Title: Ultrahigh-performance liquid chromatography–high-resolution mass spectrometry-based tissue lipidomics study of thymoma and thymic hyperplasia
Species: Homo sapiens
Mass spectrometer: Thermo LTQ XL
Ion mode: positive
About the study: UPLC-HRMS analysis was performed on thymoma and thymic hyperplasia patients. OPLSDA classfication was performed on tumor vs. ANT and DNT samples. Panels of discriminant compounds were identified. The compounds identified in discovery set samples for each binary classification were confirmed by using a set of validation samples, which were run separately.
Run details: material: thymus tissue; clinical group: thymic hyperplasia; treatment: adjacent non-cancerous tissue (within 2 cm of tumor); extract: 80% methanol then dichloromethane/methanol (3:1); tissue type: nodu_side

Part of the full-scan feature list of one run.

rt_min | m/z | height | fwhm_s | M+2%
9.17 | 734.603 | 2.3e4 | 9 | -
9.17 | 786.496 | 1.8e4 | 17 | -
9.17 | 702.534 | 1.1e4 | 20 | -
9.17 | 767.686 | 1.1e4 | 13 | -
9.17 | 786.808 | 1.1e4 | 5 | -
9.17 | 384.338 | 1.1e4 | 14 | -
9.17 | 582.592 | 9.9e3 | 10 | -
9.17 | 618.293 | 9.9e3 | 11 | -
9.19 | 760.564 | 7.8e4 | 5 | -
9.19 | 786.436 | 1.2e4 | 16 | -
9.19 | 764.547 | 1.1e4 | 6 | -
9.19 | 103.122 | 1.1e4 | 10 | -
9.19 | 384.358 | 1.0e4 | 9 | -
9.19 | 718.619 | 9.1e3 | 10 | -
9.20 | 908.622 | 1.7e4 | 12 | -
9.20 | 933.623 | 1.5e4 | 18 | -
9.20 | 837.545 | 1.0e4 | 25 | -
9.20 | 184.073 | 9.6e3 | 11 | -
9.22 | 338.332 | 1.3e4 | 14 | -
9.22 | 787.501 | 1.2e4 | 10 | -
9.22 | 1169.941 | 1.1e4 | 14 | -
9.22 | 113.107 | 9.9e3 | 20 | -
9.23 | 802.572 | 2.2e4 | 7 | -
9.25 | 786.573 | 1.0e5 | 12 | -
9.25 | 688.208 | 1.7e4 | 6 | -
9.25 | 384.334 | 1.4e4 | 35 | -
9.25 | 787.516 | 1.2e4 | 13 | -
9.25 | 909.625 | 8.9e3 | 11 | -
9.26 | 123.055 | 3.4e4 | 29 | -
9.26 | 721.583 | 2.2e4 | 12 | -
9.26 | 718.598 | 1.9e4 | 13 | -
9.26 | 787.670 | 1.8e4 | 10 | -
9.26 | 552.534 | 1.4e4 | 14 | -
9.26 | 788.633 | 1.4e4 | 30 | -
9.26 | 787.710 | 1.2e4 | 12 | -
9.26 | 627.529 | 1.0e4 | 9 | -
9.28 | 760.539 | 1.5e4 | 19 | -
9.29 | 715.546 | 3.4e4 | 12 | -
9.29 | 740.561 | 1.1e4 | 13 | -
9.31 | 200.173 | 2.1e4 | 6 | -
9.31 | 685.220 | 1.4e4 | 6 | -
9.31 | 628.510 | 1.1e4 | 17 | -
9.32 | 790.613 | 2.1e4 | 12 | -
9.32 | 850.571 | 1.6e4 | 12 | -
9.32 | 541.537 | 1.1e4 | 16 | -
9.34 | 714.544 | 6.5e4 | 16 | -
9.34 | 771.576 | 5.4e4 | 12 | -
9.34 | 795.627 | 2.1e4 | 9 | -
9.34 | 787.532 | 1.5e4 | 10 | -
9.35 | 786.574 | 7.0e4 | 13 | -
9.35 | 812.723 | 1.9e4 | 10 | -
9.35 | 429.382 | 1.9e4 | 14 | -
9.35 | 203.407 | 1.4e4 | 16 | -
9.35 | 618.307 | 1.1e4 | 11 | -
9.35 | 629.515 | 9.7e3 | 32 | -
9.35 | 860.519 | 9.5e3 | 4 | -
9.37 | 820.619 | 8.6e4 | 36 | -
9.37 | 816.573 | 8.4e4 | 34 | -
9.37 | 812.678 | 4.7e4 | 14 | -
9.37 | 816.625 | 3.4e4 | 15 | -
9.37 | 812.516 | 2.2e4 | 15 | -
9.37 | 744.618 | 1.9e4 | 11 | -
9.37 | 877.546 | 1.9e4 | 21 | -
9.37 | 812.481 | 1.8e4 | 9 | -
9.37 | 820.636 | 1.3e4 | 12 | -
9.37 | 241.529 | 1.1e4 | 9 | -
9.37 | 747.631 | 1.1e4 | 7 | -
9.38 | 814.577 | 3.0e4 | 9 | -
9.38 | 605.522 | 2.7e4 | 13 | -
9.38 | 744.628 | 1.9e4 | 11 | -
9.38 | 627.499 | 1.9e4 | 5 | -
9.38 | 966.109 | 1.5e4 | 16 | -
9.38 | 689.199 | 1.1e4 | 12 | -
9.38 | 315.466 | 8.9e3 | 9 | -
9.40 | 203.157 | 2.7e4 | 17 | -
9.40 | 603.507 | 1.9e4 | 4 | -
9.41 | 745.620 | 7.4e4 | 15 | -
9.41 | 813.654 | 6.6e4 | 11 | -
9.41 | 744.530 | 2.5e4 | 13 | -
9.41 | 752.583 | 1.9e4 | 12 | -
9.41 | 914.660 | 1.8e4 | 12 | -
9.41 | 752.594 | 1.7e4 | 7 | -
9.41 | 813.703 | 1.7e4 | 19 | -
9.41 | 769.528 | 1.3e4 | 12 | -
9.41 | 818.580 | 1.2e4 | 27 | -
9.41 | 813.713 | 1.2e4 | 7 | -
9.41 | 810.643 | 1.1e4 | 21 | -
9.43 | 812.660 | 7.8e4 | 8 | 14
9.43 | 812.570 | 6.1e4 | 11 | -
9.43 | 198.310 | 4.3e4 | 15 | -
9.43 | 790.591 | 3.4e4 | 14 | -
9.43 | 812.687 | 3.3e4 | 16 | -
9.43 | 813.550 | 3.3e4 | 18 | -
9.43 | 786.553 | 2.6e4 | 19 | -
9.43 | 812.525 | 2.3e4 | 13 | -
9.43 | 787.646 | 2.2e4 | 13 | -
9.43 | 752.533 | 1.3e4 | 10 | -
9.43 | 384.358 | 9.7e3 | 9 | -
9.44 | 812.558 | 5.5e4 | 14 | -
9.44 | 200.178 | 3.0e4 | 12 | -
9.44 | 812.490 | 2.2e4 | 10 | -
9.44 | 812.738 | 2.2e4 | 6 | -
9.44 | 791.530 | 1.4e4 | 17 | -
9.44 | 604.518 | 1.3e4 | 10 | -
9.44 | 813.507 | 1.3e4 | 12 | -
9.44 | 786.713 | 1.3e4 | 9 | -
9.46 | 812.699 | 5.3e4 | 6 | -
9.46 | 812.534 | 3.3e4 | 8 | -
9.46 | 768.593 | 2.4e4 | 16 | -
9.46 | 603.498 | 2.2e4 | 6 | -
9.46 | 768.624 | 1.5e4 | 6 | -
9.46 | 790.496 | 1.4e4 | 6 | -
9.46 | 812.463 | 1.3e4 | 10 | -
9.46 | 137.045 | 1.3e4 | 22 | -
9.46 | 790.636 | 1.3e4 | 10 | -
9.46 | 787.684 | 1.3e4 | 26 | -
9.46 | 915.665 | 1.2e4 | 13 | -
9.46 | 768.488 | 1.2e4 | 10 | -
9.46 | 914.611 | 1.0e4 | 9 | -
9.47 | 812.669 | 5.0e4 | 13 | -
9.47 | 768.603 | 1.9e4 | 11 | -
9.47 | 828.504 | 1.2e4 | 15 | -
9.49 | 817.576 | 4.0e4 | 32 | -
9.49 | 198.311 | 3.6e4 | 4 | -
9.49 | 786.562 | 3.1e4 | 7 | -
9.49 | 813.574 | 2.8e4 | 17 | -
9.49 | 605.529 | 1.9e4 | 12 | -
9.50 | 768.527 | 2.0e4 | 19 | -
9.50 | 866.589 | 1.0e4 | 24 | -
9.50 | 790.488 | 9.2e3 | 16 | -
9.52 | 790.527 | 2.3e4 | 6 | -
9.52 | 772.611 | 2.2e4 | 13 | -
9.52 | 605.504 | 1.9e4 | 5 | -
9.52 | 812.459 | 1.1e4 | 7 | -
9.52 | 810.578 | 1.1e4 | 13 | -
9.53 | 760.623 | 2.3e4 | 25 | -
9.53 | 606.522 | 1.0e4 | 10 | -
9.53 | 704.578 | 9.5e3 | 12 | -
9.55 | 780.580 | 1.7e4 | 12 | -
9.55 | 775.623 | 1.6e4 | 6 | -
9.55 | 429.391 | 1.5e4 | 6 | -
9.55 | 769.531 | 1.0e4 | 12 | -
9.55 | 740.559 | 9.3e3 | 4 | -
9.56 | 787.575 | 1.5e4 | 20 | -
9.56 | 744.532 | 1.3e4 | 5 | -
9.56 | 770.586 | 1.1e4 | 7 | -
9.58 | 813.595 | 2.6e4 | 6 | -
9.58 | 200.182 | 2.3e4 | 4 | -
9.58 | 734.624 | 2.0e4 | 27 | -
9.58 | 797.648 | 1.5e4 | 17 | -
9.58 | 603.519 | 1.2e4 | 5 | -
9.58 | 826.620 | 1.1e4 | 10 | -
9.59 | 812.701 | 1.3e4 | 6 | -
9.61 | 846.634 | 1.9e4 | 9 | -
9.61 | 812.678 | 1.5e4 | 8 | -
9.61 | 721.617 | 1.1e4 | 12 | -
9.61 | 768.503 | 9.5e3 | 14 | -
9.62 | 824.614 | 6.1e4 | 15 | -
9.62 | 760.609 | 2.4e4 | 19 | -
9.62 | 604.508 | 1.1e4 | 25 | -
9.64 | 747.573 | 2.0e4 | 5 | -
9.64 | 746.667 | 2.0e4 | 13 | -
9.64 | 605.501 | 1.5e4 | 6 | -
9.64 | 746.539 | 1.2e4 | 17 | -
9.64 | 829.677 | 9.0e3 | 25 | -
9.65 | 747.635 | 2.3e4 | 21 | -
9.65 | 746.655 | 1.8e4 | 21 | -
9.65 | 786.666 | 1.3e4 | 10 | -
9.67 | 720.558 | 2.1e4 | 9 | -
9.67 | 720.627 | 1.7e4 | 14 | -
9.68 | 198.307 | 3.2e4 | 9 | -
9.68 | 812.580 | 2.9e4 | 24 | -
9.68 | 769.587 | 2.5e4 | 31 | -
9.68 | 747.578 | 2.1e4 | 18 | -
9.68 | 790.530 | 1.8e4 | 16 | -
9.68 | 603.510 | 1.0e4 | 16 | -
9.68 | 810.568 | 9.7e3 | 10 | -
9.68 | 336.326 | 9.1e3 | 15 | -
9.70 | 200.180 | 1.9e4 | 7 | -
9.70 | 429.395 | 1.6e4 | 9 | -
9.70 | 720.543 | 1.5e4 | 13 | -
9.70 | 768.607 | 1.3e4 | 14 | -
9.71 | 746.707 | 1.1e4 | 15 | -
9.71 | 810.642 | 1.0e4 | 25 | -
9.73 | 746.642 | 4.1e4 | 21 | 16
9.73 | 635.543 | 3.0e4 | 15 | -
9.73 | 760.555 | 2.3e4 | 14 | -
9.73 | 746.675 | 1.7e4 | 16 | -
9.73 | 746.547 | 1.6e4 | 7 | -
9.73 | 813.663 | 1.4e4 | 13 | -
9.73 | 186.654 | 1.2e4 | 17 | -
9.73 | 734.598 | 1.1e4 | 20 | -
9.73 | 786.677 | 9.1e3 | 12 | -
9.74 | 786.575 | 2.0e4 | 12 | -
9.74 | 720.569 | 1.7e4 | 14 | -
9.74 | 837.544 | 1.1e4 | 22 | -
9.74 | 627.512 | 1.0e4 | 12 | -
9.74 | 218.139 | 9.3e3 | 13 | -
9.76 | 813.541 | 2.3e4 | 32 | -
9.76 | 814.642 | 1.8e4 | 13 | -
